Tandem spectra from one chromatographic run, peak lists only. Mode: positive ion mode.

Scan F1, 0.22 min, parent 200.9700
|mz|Int.|
|---|---|
|190.9889|100|
|84.9599|39|
|162.9940|26|
|134.9989|25|
|200.9730|20|
|153.0096|11|
|191.9897|11|
|172.9782|10|
|102.9703|9|
|84.0810|8|
|120.9809|4|
|70.0655|3|
|163.9948|3|
|116.9884|2|

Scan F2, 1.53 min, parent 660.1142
|mz|Int.|
|---|---|
|282.0288|100|
|453.0611|88|
|264.0183|82|
|454.0648|9|
|238.0393|9|
|256.0505|7|
|283.0314|6|
|471.0695|3|
|281.9976|3|
|70.0656|3|
|265.0226|3|
|246.0076|3|
|86.0970|3|
|220.0293|2|

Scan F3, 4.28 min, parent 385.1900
|mz|Int.|
|---|---|
|385.1920|100|
|367.1819|14|
|86.0965|12|
|72.0809|11|
|349.1687|10|
|70.0655|7|

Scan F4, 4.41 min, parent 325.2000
|mz|Int.|
|---|---|
|325.1993|100|
|97.0652|3|
|312.2066|2|
|95.0859|2|
|282.8656|2|
|163.9222|2|
|116.0843|2|
|196.1264|2|
|52.9786|1|
|56.9472|1|

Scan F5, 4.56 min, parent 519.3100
|mz|Int.|
|---|---|
|447.2933|100|
|519.3141|95|
|148.0043|14|
|448.2975|7|
|70.0655|3|
|72.0811|2|
|395.2581|2|
|86.0965|2|

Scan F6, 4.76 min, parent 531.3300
|mz|Int.|
|---|---|
|531.3256|100|
|86.0966|17|
|70.0656|16|
|72.0811|6|

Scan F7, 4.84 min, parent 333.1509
|mz|Int.|
|---|---|
|333.1498|100|
|331.1358|79|
|283.1139|32|
|329.1202|20|
|285.1303|15|
|281.1000|12|
|203.0519|8|
|215.0529|7|
|284.1187|6|
|201.0360|6|
|192.9933|5|
|279.0837|4|
|171.0259|4|
|131.0854|4|

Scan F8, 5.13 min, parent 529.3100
|mz|Int.|
|---|---|
|529.3096|100|
|86.0967|35|
|348.2272|8|
|457.4750|8|
|132.1278|8|
|120.0916|7|

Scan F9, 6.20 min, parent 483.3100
|mz|Int.|
|---|---|
|483.3089|100|
|104.1073|27|
|184.0738|25|
|431.1889|9|
|441.2352|6|
|138.8729|5|
|78.9155|4|

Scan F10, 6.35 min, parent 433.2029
|mz|Int.|
|---|---|
|433.2034|100|
|172.9526|88|
|154.9419|35|
|190.9630|26|
|210.9683|15|
|415.1918|12|
|136.9314|11|
|228.9781|8|
|192.9579|5|
|212.9839|4|
|198.9684|4|
|211.9763|4|
|377.1775|2|

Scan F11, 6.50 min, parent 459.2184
|mz|Int.|
|---|---|
|172.9526|100|
|459.2194|93|
|441.2077|42|
|154.9420|41|
|190.9632|29|
|136.9313|12|
|210.9678|11|
|228.9790|8|
|417.2384|7|
|442.2127|3|
|198.9682|3|
|212.9829|3|
|211.9752|2|
|192.9573|2|

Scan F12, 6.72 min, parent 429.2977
|mz|Int.|
|---|---|
|429.2979|100|
|151.0754|21|
|191.1074|10|
|177.0909|9|
|184.0732|7|
|335.1905|6|
|280.9478|6|
|84.0806|5|

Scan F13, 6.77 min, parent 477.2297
|mz|Int.|
|---|---|
|477.2309|100|
|172.9527|85|
|228.9791|46|
|210.9680|45|
|154.9421|38|
|190.9640|13|
|136.9314|12|
|246.9872|9|
|398.0259|7|
|331.3444|7|
|97.0243|7|
|328.8874|7|
|50.0763|5|
|55.0457|5|

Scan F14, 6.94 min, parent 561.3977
|mz|Int.|
|---|---|
|561.3982|100|
|104.1071|12|
|86.0965|2|
|553.4553|2|

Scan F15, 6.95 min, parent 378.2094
|mz|Int.|
|---|---|
|337.1832|100|
|123.0439|58|
|355.1926|50|
|335.1688|48|
|378.2108|27|
|338.1858|13|
|361.2744|11|
|333.1522|10|
|353.1800|6|
|166.0604|6|
|295.0060|5|

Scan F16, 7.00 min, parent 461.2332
|mz|Int.|
|---|---|
|461.2340|100|
|172.9528|73|
|154.9421|36|
|190.9628|30|
|136.9313|10|
|126.0224|10|
|419.9103|9|
|457.6846|8|
|119.9509|7|
|172.1202|7|
|76.0880|7|

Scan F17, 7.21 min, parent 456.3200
|mz|Int.|
|---|---|
|456.3220|100|
|321.2769|54|
|115.0368|16|
|280.8791|2|
|146.1565|2|

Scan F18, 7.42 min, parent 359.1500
|mz|Int.|
|---|---|
|359.1527|100|
|189.0061|59|
|203.0216|44|
|185.0099|39|
|174.9904|36|
|215.0219|24|
|131.0004|21|
|140.9845|20|
|201.0059|20|
|223.0275|20|
|167.0000|19|
|169.0161|19|
|177.0209|17|
|199.0270|17|

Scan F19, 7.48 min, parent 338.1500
|mz|Int.|
|---|---|
|191.0011|100|
|176.9852|60|
|227.0375|49|
|269.0848|32|
|205.0173|31|
|159.0116|26|
|267.0701|26|
|172.9911|24|
|187.0065|22|
|338.1509|21|
|281.0867|19|
|171.0118|12|
|132.9962|12|
|203.0018|11|

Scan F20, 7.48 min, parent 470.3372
|mz|Int.|
|---|---|
|470.3372|100|
|321.2768|60|
|322.2782|6|
|213.0879|4|
|275.1783|2|
|91.9260|2|
|297.3331|2|
|297.8139|1|
|307.9828|1|
|63.0006|1|

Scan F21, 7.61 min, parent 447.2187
|mz|Int.|
|---|---|
|186.9685|100|
|184.0739|46|
|204.9786|39|
|168.9574|26|
|433.2032|12|
|447.2167|12|
|182.0811|11|
|98.9844|8|
|136.0759|7|
|272.8904|7|
|59.0296|6|

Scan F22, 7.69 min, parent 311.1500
|mz|Int.|
|---|---|
|189.0057|100|
|174.9901|54|
|185.0105|41|
|203.0207|31|
|131.0004|25|
|170.9955|21|
|143.0007|20|
|199.0268|20|
|181.0525|9|
|171.0309|9|
|293.2275|7|
|157.0168|7|
|309.1370|6|
|213.0419|6|

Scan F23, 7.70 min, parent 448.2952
|mz|Int.|
|---|---|
|448.2956|100|
|299.2344|48|
|186.9684|14|
|184.0735|8|
|168.9577|4|
|300.2385|3|
|204.9793|3|
|243.1717|3|
|172.0497|2|
|363.2285|2|
|155.0114|2|
|194.9715|2|
|391.6552|2|
|112.8530|2|

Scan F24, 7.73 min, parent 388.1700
|mz|Int.|
|---|---|
|191.0011|100|
|176.9861|36|
|388.1677|29|
|213.0233|27|
|171.0119|23|
|142.9797|21|
|144.9960|14|
|172.9908|14|
|211.0064|13|
|217.0168|11|
|203.0006|11|
|187.0063|10|
|225.0208|10|
|192.9975|10|

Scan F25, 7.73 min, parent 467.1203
|mz|Int.|
|---|---|
|184.0737|100|
|188.0709|10|
|86.0967|8|
|56.9653|7|
|435.9408|6|
|134.8586|5|
|75.9582|4|
|75.0266|4|
|70.8846|4|

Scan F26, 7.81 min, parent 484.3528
|mz|Int.|
|---|---|
|484.3528|100|
|321.2766|65|
|184.0739|12|
|322.2788|5|
|342.2416|3|

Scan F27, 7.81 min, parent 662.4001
|mz|Int.|
|---|---|
|359.1678|100|
|358.1606|27|
|165.9717|14|
|55.9349|14|
|264.2680|13|
|155.9874|13|
|360.1710|12|
|183.9822|12|
|626.4424|10|
|228.0605|9|
|513.6823|8|
|72.9373|8|
|239.0366|7|
|296.9259|7|

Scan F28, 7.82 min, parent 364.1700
|mz|Int.|
|---|---|
|191.0014|100|
|176.9861|81|
|231.0323|73|
|132.9959|63|
|225.0220|61|
|159.0114|59|
|213.0222|52|
|205.0161|50|
|156.9966|50|
|171.0115|47|
|142.9803|47|
|265.0534|46|
|203.0019|44|
|364.1664|44|

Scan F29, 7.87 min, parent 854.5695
|mz|Int.|
|---|---|
|184.0739|100|
|86.0966|58|
|146.9820|33|
|671.5107|11|
|683.4258|9|
|552.5514|9|
|394.2391|9|
|488.2809|8|
|232.0110|8|
|154.0413|8|
|230.7583|7|
|90.9110|6|
|145.9471|6|

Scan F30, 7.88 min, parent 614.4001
|mz|Int.|
|---|---|
|334.1592|100|
|277.0889|17|
|332.1429|14|
|275.0724|12|
|278.0970|11|
|335.1641|11|
|295.0992|9|
|55.9349|9|
|165.9717|7|
|72.9375|7|
|90.9478|6|
|291.1037|6|
|129.9716|6|
|269.0843|5|

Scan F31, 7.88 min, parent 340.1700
|mz|Int.|
|---|---|
|191.0012|100|
|176.9857|49|
|227.0378|34|
|205.0171|32|
|187.0063|27|
|171.0116|19|
|241.0537|18|
|159.0113|18|
|201.0218|18|
|172.9909|17|
|185.0273|16|
|169.0322|15|
|340.1664|14|
|132.9958|14|

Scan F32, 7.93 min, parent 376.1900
|mz|Int.|
|---|---|
|335.1668|100|
|334.1595|39|
|333.1506|28|
|353.1774|24|
|336.1723|10|
|330.1635|5|
|123.0444|5|
|331.1359|5|
|278.0965|5|
|275.0758|4|
|330.1249|4|
|251.0735|4|
|292.1123|4|
|237.0580|3|

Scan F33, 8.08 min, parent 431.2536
|mz|Int.|
|---|---|
|431.2535|100|
|191.0083|33|
|134.9822|13|
|86.0966|7|
|333.7834|6|
|314.1714|6|
|181.9836|6|
|308.9347|6|
|86.9547|5|

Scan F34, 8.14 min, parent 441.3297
|mz|Int.|
|---|---|
|441.3311|100|
|158.0340|31|
|305.2821|10|
|73.0198|4|
|179.0890|4|
|111.8711|4|

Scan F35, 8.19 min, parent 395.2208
|mz|Int.|
|---|---|
|331.1780|100|
|189.0059|81|
|174.9903|71|
|173.0110|58|
|177.0059|49|
|349.1888|43|
|116.9721|38|
|313.1668|38|
|158.9953|33|
|116.9846|27|
|187.0267|25|
|203.0217|25|
|131.0003|22|
|145.0161|21|

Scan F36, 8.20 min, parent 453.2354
|mz|Int.|
|---|---|
|453.2370|100|
|421.2098|88|
|62.9823|51|
|156.9644|32|
|124.9381|29|
|312.1584|10|
|282.9562|8|
|314.3242|8|
|258.9209|8|
|254.9256|7|
|74.9382|7|
|294.9555|7|
|312.9709|7|
|138.0205|7|

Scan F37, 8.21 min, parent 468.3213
|mz|Int.|
|---|---|
|468.3213|100|
|184.0737|54|
|319.2615|19|
|172.0502|10|
|173.0562|2|
|187.0360|2|
|86.0966|2|
|213.0888|2|
|185.0781|2|
|320.2637|1|
|106.1206|1|
|103.1246|1|

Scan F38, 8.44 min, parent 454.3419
|mz|Int.|
|---|---|
|454.3422|100|
|172.0498|15|
|305.2817|9|
|313.2741|2|
|213.0888|2|
|438.7782|1|
|268.2474|1|
|71.0856|1|
|184.0733|1|
|129.9393|1|
|104.8699|1|

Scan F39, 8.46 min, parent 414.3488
|mz|Int.|
|---|---|
|151.0757|100|
|414.3500|61|
|191.1067|30|
|150.0679|24|
|152.0810|8|
|177.0914|8|
|165.0920|6|
|69.0703|4|
|205.1228|4|
|189.0915|4|
|97.1011|3|
|57.0705|3|
|81.0704|2|
|109.1015|2|

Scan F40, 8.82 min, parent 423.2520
|mz|Int.|
|---|---|
|359.2090|100|
|189.0061|95|
|174.9906|75|
|377.2210|53|
|173.0113|51|
|177.0065|47|
|341.1990|44|
|203.0216|35|
|116.9722|33|
|158.9956|31|
|181.0519|26|
|187.0268|25|
|199.0275|24|
|185.0105|15|

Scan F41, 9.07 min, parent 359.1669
|mz|Int.|
|---|---|
|359.1679|100|
|164.9999|23|
|357.1514|11|
|166.9796|7|
|138.9859|7|
|213.0370|7|
|110.0276|6|
|90.9478|6|
|76.0118|5|
|65.9883|5|

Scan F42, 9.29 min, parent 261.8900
|mz|Int.|
|---|---|
|58.0657|100|
|59.0497|88|
|83.9417|62|
|62.0577|53|

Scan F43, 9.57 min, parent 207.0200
|mz|Int.|
|---|---|
|115.9642|100|
|133.9748|37|
|184.0017|10|
|116.9721|6|
|165.9916|6|
|165.1142|5|
|148.0873|3|
|166.0975|3|
|156.9915|3|

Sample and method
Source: Mus musculus
Instrument: Q Exactive
Extract: methanol-water (1:1)
Method: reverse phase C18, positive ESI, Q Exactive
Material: colon
Data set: ABX 3D Mouse Plates 1-16
Tags: 3DMouse
